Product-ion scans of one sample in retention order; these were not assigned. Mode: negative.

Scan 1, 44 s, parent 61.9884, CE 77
61.988[100%]
45.994[8%]

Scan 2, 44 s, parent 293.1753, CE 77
96.960[100%]
293.180[83%]
79.957[31%]
221.155[20%]
236.106[11%]
220.147[10%]
95.952[6%]

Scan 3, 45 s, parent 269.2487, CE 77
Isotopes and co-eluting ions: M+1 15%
269.249[100%]
269.324[1%]
269.172[1%]
269.150[1%]

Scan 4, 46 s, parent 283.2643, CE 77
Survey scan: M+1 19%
283.264[100%]
283.346[1%]

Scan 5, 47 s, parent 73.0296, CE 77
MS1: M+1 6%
73.030[100%]
42.992[1%]

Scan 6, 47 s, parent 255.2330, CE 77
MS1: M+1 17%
255.233[100%]

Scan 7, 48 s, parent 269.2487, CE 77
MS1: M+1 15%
269.249[100%]
269.218[4%]
269.171[1%]

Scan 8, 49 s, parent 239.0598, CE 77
223.029[100%]
195.139[41%]
74.991[27%]
154.064[18%]
59.967[15%]
91.022[11%]
167.144[7%]
195.176[5%]
139.040[5%]

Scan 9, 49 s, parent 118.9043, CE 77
118.904[100%]
76.970[61%]
60.975[8%]

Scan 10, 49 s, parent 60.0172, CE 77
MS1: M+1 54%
60.017[100%]
59.985[2%]

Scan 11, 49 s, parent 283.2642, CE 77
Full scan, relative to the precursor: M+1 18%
283.264[100%]
283.180[1%]

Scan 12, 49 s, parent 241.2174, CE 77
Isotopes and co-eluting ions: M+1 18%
241.218[100%]
225.027[3%]

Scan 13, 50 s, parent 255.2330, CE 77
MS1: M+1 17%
255.233[100%]
255.205[3%]
255.303[1%]

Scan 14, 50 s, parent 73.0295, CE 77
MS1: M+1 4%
73.030[100%]
62.081[1%]

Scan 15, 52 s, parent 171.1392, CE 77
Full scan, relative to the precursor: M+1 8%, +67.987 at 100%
171.139[100%]
126.996[1%]

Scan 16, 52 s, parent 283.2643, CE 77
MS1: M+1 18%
283.264[100%]
205.159[1%]

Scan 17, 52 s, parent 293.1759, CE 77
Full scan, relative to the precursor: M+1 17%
221.155[100%]
236.106[69%]
220.147[53%]
193.160[45%]
192.116[19%]
136.089[14%]
249.186[13%]
293.175[9%]
71.014[7%]

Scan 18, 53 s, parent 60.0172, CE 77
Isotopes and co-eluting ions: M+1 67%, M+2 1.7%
60.017[100%]
59.985[1%]

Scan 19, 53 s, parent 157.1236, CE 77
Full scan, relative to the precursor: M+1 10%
157.124[100%]
59.014[1%]

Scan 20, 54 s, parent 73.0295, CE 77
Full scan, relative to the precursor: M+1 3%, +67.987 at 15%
73.030[100%]

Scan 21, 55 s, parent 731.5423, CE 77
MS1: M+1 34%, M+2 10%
253.217[100%]
295.264[81%]
267.233[76%]
296.268[70%]
78.959[66%]
281.249[31%]
255.233[31%]
282.252[26%]
256.236[21%]
268.236[14%]
152.996[14%]
269.248[12%]
140.012[11%]
270.252[7%]
196.038[5%]

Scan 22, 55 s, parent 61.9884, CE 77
61.988[100%]
45.993[8%]

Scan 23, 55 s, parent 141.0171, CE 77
59.014[100%]

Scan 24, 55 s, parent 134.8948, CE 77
134.895[100%]
99.926[14%]
68.831[1%]
112.544[1%]
41.282[1%]
63.620[1%]
62.185[1%]

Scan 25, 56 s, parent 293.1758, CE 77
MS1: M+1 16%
221.155[100%]
236.105[47%]
220.146[39%]
193.160[34%]
192.116[20%]
293.180[15%]
136.090[13%]
96.961[10%]
249.189[10%]
235.763[9%]

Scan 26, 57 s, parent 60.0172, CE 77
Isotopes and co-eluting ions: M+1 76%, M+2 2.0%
60.017[100%]
59.986[1%]

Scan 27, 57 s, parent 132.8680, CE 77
132.868[100%]
115.004[5%]
97.931[4%]

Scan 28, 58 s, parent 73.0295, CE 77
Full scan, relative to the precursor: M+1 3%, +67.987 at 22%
73.030[100%]
41.064[1%]

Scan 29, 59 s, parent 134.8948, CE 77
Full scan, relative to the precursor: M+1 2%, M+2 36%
134.895[100%]
99.926[13%]
99.954[1%]

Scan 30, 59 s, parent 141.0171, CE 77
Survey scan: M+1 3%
59.014[100%]

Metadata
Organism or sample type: Escherichia coli
Acquired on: Thermo Orbitrap Exploris 240
Time: 2 h
Material: bacterial cell pellet
Treatment: untreated growth control
Strain: clinical isolate
Sample: sample source: E coli bacteria medium supernatant; timepoint: 2h
Study: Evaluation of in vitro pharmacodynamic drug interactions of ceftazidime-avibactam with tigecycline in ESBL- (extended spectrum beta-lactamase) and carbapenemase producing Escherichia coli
